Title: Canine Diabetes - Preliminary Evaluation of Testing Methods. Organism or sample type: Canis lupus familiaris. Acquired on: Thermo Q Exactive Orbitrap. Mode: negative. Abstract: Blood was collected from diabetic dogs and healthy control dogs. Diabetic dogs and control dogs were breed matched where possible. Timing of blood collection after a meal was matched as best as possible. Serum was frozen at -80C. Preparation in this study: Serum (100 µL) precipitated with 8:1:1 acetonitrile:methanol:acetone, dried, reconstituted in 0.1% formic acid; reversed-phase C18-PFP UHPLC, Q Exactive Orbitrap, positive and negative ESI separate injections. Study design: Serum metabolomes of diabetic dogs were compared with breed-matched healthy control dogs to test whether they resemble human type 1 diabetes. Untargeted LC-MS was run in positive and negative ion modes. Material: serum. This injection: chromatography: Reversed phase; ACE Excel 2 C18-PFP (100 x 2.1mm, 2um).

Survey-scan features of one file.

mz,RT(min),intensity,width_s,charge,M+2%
79.9565,0.73,5.5e5,3,-,-
182.9503,0.73,5.3e5,4,-,-
343.0139,0.73,4.9e5,1,-,-
350.0165,0.73,3.8e5,1,-,-
197.9398,0.73,2.6e5,1,-,-
398.9758,0.73,2.1e5,1,-,-
245.0569,0.73,1.1e5,1,-,-
341.0161,0.73,7.0e5,1,-,-
173.0094,0.73,6.8e5,3,-,-
229.0124,0.73,6.5e5,3,-,-
157.0140,0.73,5.8e5,2,-,-
216.9459,0.73,5.8e5,1,-,-
283.0011,0.73,5.2e5,2,-,-
219.0143,0.73,4.7e5,2,-,-
219.0448,0.73,4.3e5,3,-,-
99.0084,0.73,3.4e5,4,-,-
205.0353,0.73,3.1e5,1,-,-
249.0211,0.73,2.8e5,1,-,-
372.0963,0.73,2.8e5,1,-,-
286.0592,0.73,2.7e5,2,-,-
174.0168,0.73,2.3e5,2,-,-
234.9993,0.73,1.8e5,1,-,-
184.9475,0.73,1.8e5,2,-,-
189.0038,0.73,5.5e5,2,-,-
207.0149,0.73,4.5e5,2,-,-
130.9986,0.73,4.0e5,2,-,-
127.0036,0.73,3.4e5,2,-,-
261.0764,0.73,3.0e5,1,-,-
357.0604,0.73,1.1e5,1,-,-
115.0036,0.74,6.4e5,3,-,-
147.0298,0.74,6.3e5,4,-,-
71.0129,0.74,5.1e5,1,-,-
237.0248,0.74,3.9e5,2,-,-
275.0538,0.74,3.7e5,2,-,-
146.0590,0.74,3.5e5,3,-,-
350.1139,0.74,3.0e5,1,-,-
141.0194,0.74,2.6e5,2,-,-
393.0805,0.74,2.4e5,1,-,-
186.9884,0.74,2.1e5,1,-,-
216.6926,0.74,4.6e5,2,-,-
239.0413,0.74,4.3e5,2,-,-
132.0301,0.74,3.8e5,2,-,-
162.0407,0.74,2.6e5,2,-,-
217.3626,0.74,5.6e5,1,-,-
183.0068,0.74,4.5e5,3,-,-
167.9974,0.74,3.7e5,1,-,-
237.0619,0.74,2.8e5,2,-,-
230.9839,0.74,2.2e5,1,-,-
118.0271,0.74,2.0e5,3,-,-
157.0086,0.74,1.9e5,2,-,-
382.1042,0.74,1.9e5,1,-,-
383.1000,0.75,7.3e5,2,-,-
214.7105,0.75,7.2e5,2,-,-
122.9758,0.75,6.9e5,2,-,-
82.9536,0.75,5.7e5,3,-,-
365.0896,0.75,5.6e5,2,-,-
547.1683,0.75,5.1e5,2,-,-
71.0129,0.75,4.4e5,1,-,-
150.0229,0.75,3.2e5,2,-,-
410.0988,0.75,3.1e5,1,-,-
554.1592,0.75,3.0e5,1,-,-
261.0366,0.75,2.5e5,1,-,-
409.0800,0.75,2.4e5,2,-,-
160.0380,0.75,2.4e5,2,-,-
231.0095,0.75,2.3e5,2,-,-
555.1551,0.75,6.1e5,1,-,-
267.0359,0.75,4.9e5,3,-,-
339.1100,0.75,4.2e5,2,-,-
305.0545,0.75,3.8e5,2,-,-
231.0453,0.75,3.6e5,3,-,-
100.0163,0.75,3.1e5,3,-,-
397.0796,0.75,2.0e5,1,-,-
405.0793,0.75,1.1e5,1,-,-
195.9921,0.75,5.5e5,4,-,-
240.0332,0.75,5.5e5,2,-,-
205.0522,0.75,4.8e5,2,-,-
403.0818,0.75,4.3e5,1,-,-
381.0847,0.75,3.7e5,2,-,-
166.0277,0.75,2.7e5,2,-,-
449.0295,0.75,1.9e5,1,-,-
393.1025,0.75,1.5e5,1,-,-
152.9957,0.75,5.6e5,3,-,-
457.1008,0.75,3.7e5,1,-,-
352.0942,0.75,3.7e5,2,-,-
157.0273,0.75,3.2e5,2,-,-
309.0995,0.75,2.9e5,1,-,-
306.0999,0.75,2.5e5,1,-,-
205.0833,0.75,2.1e5,2,-,-
84.9507,0.75,2.0e5,2,-,-
447.0319,0.75,1.7e5,1,-,-
125.9907,0.75,1.7e5,2,-,-
350.0774,0.75,1.6e5,1,-,-
204.0568,0.75,1.4e5,1,-,-
351.0737,0.76,7.1e5,2,-,-
154.8984,0.76,6.7e5,3,-,-
275.0217,0.76,6.6e5,2,-,-
249.0420,0.76,5.7e5,2,-,-
251.0407,0.76,4.0e5,4,-,-
321.0438,0.76,2.7e5,1,-,-
313.0418,0.76,2.5e5,2,-,-
288.0529,0.76,2.5e5,2,-,-
168.9812,0.76,2.2e5,2,-,-
511.1287,0.76,2.0e5,1,-,-
178.8153,0.76,1.6e5,2,-,-
556.1581,0.76,1.4e5,1,-,-
337.0943,0.76,7.3e5,2,1,-
138.9707,0.76,7.0e5,2,-,-
177.0023,0.76,4.8e5,2,-,-
170.9969,0.76,4.1e5,2,-,-
256.0597,0.76,3.7e5,5,-,-
379.0687,0.76,2.7e5,2,-,-
94.9804,0.76,2.5e5,3,-,-
350.0304,0.76,2.5e5,2,-,-
126.9222,0.76,2.5e5,3,-,-
206.0016,0.76,2.4e5,2,-,-
203.9834,0.76,2.3e5,1,-,-
176.0056,0.76,2.1e5,1,-,-
274.0250,0.76,1.9e5,1,-,-
248.0458,0.76,1.7e5,1,-,-
320.0481,0.76,1.5e5,1,-,-
216.1354,0.76,1.4e5,1,-,-
465.0869,0.76,1.4e5,1,-,-
114.9843,0.76,3.3e5,2,-,-
146.8668,0.76,2.2e5,3,-,-
275.0920,0.76,2.0e5,1,-,-
336.0981,0.76,2.0e5,1,-,-
140.9862,0.76,1.8e5,5,-,-
335.0232,0.76,1.6e5,2,-,-
291.0524,0.76,1.4e5,1,-,-
352.0276,0.76,1.4e5,2,-,-
503.1431,0.76,1.4e5,1,-,-
261.0770,0.76,1.1e5,1,-,-
176.8173,0.76,1.1e5,1,-,-
265.0740,0.77,4.0e5,2,-,-
321.0632,0.77,3.1e5,2,-,-
262.0735,0.77,2.3e5,1,-,-
186.0255,0.77,2.2e5,2,-,-
299.0703,0.77,2.1e5,1,-,-
225.9864,0.77,2.1e5,2,-,-
176.0563,0.77,1.9e5,2,-,-
244.0270,0.77,1.4e5,2,-,-
337.0590,0.77,1.3e5,1,-,-
263.0576,0.77,1.3e5,1,-,-
223.0961,0.77,1.2e5,1,-,-
309.0637,0.77,5.9e5,2,-,-
246.0299,0.77,4.1e5,2,-,-
156.8954,0.77,4.1e5,3,-,-
344.1022,0.77,3.9e5,2,-,-
307.0473,0.77,2.7e5,2,-,-
263.0204,0.77,2.3e5,2,-,-
339.0737,0.77,1.5e5,1,-,-
306.0517,0.77,1.1e5,1,-,-
419.1778,0.77,1.0e5,1,-,-
280.0311,0.77,9.1e4,1,-,-
204.0042,0.77,6.2e5,2,-,-
297.0735,0.77,5.2e5,2,-,-
394.1159,0.77,3.1e5,1,-,-
117.0363,0.77,2.6e5,1,-,-
308.0681,0.77,1.6e5,2,-,-
391.1014,0.77,1.6e5,2,-,-
343.0892,0.77,1.2e5,1,-,-
414.2107,0.77,1.1e5,1,-,-
335.0423,0.77,9.7e4,1,-,-
354.1517,0.77,9.5e4,1,-,-
254.0143,0.78,4.0e5,2,-,-
234.0662,0.78,3.7e5,2,-,-
171.0413,0.78,3.5e5,2,-,-
166.0346,0.78,3.5e5,2,-,-
175.0851,0.78,3.0e5,2,-,-
166.0178,0.78,2.1e5,2,-,-
252.0660,0.78,2.0e5,2,-,-
349.0940,0.78,1.7e5,1,-,-
304.0476,0.78,1.6e5,1,-,-
347.9639,0.78,1.2e5,1,-,-
156.9156,0.78,1.2e5,3,-,-
265.0365,0.78,9.9e4,1,-,-
184.1088,0.78,9.1e4,1,-,-
315.0929,0.78,7.5e5,2,1,-
290.0057,0.78,6.4e5,2,-,-
350.0902,0.78,5.9e5,1,1,-
256.0128,0.78,4.2e5,2,-,-
221.9973,0.78,4.0e5,2,-,-
349.1840,0.78,4.0e5,2,-,-
116.0465,0.78,4.0e5,2,-,-
172.0729,0.78,3.0e5,2,-,-
216.9539,0.78,2.7e5,2,-,-
346.0905,0.78,2.5e5,2,-,-
201.9674,0.78,2.5e5,11,-,-
285.9935,0.78,2.4e5,1,-,-
307.1149,0.78,2.4e5,2,-,-
221.9509,0.78,1.4e5,2,-,-
248.0208,0.78,1.3e5,1,-,-
223.9941,0.78,1.3e5,2,-,-
429.1245,0.78,1.2e5,1,-,-
280.1037,0.78,9.0e4,2,-,-
283.9886,0.78,8.9e4,1,-,-
245.0428,0.78,4.3e5,5,-,-
143.0463,0.78,3.8e5,2,-,-
218.0780,0.78,2.7e5,2,-,-
116.0353,0.78,2.5e5,3,-,-
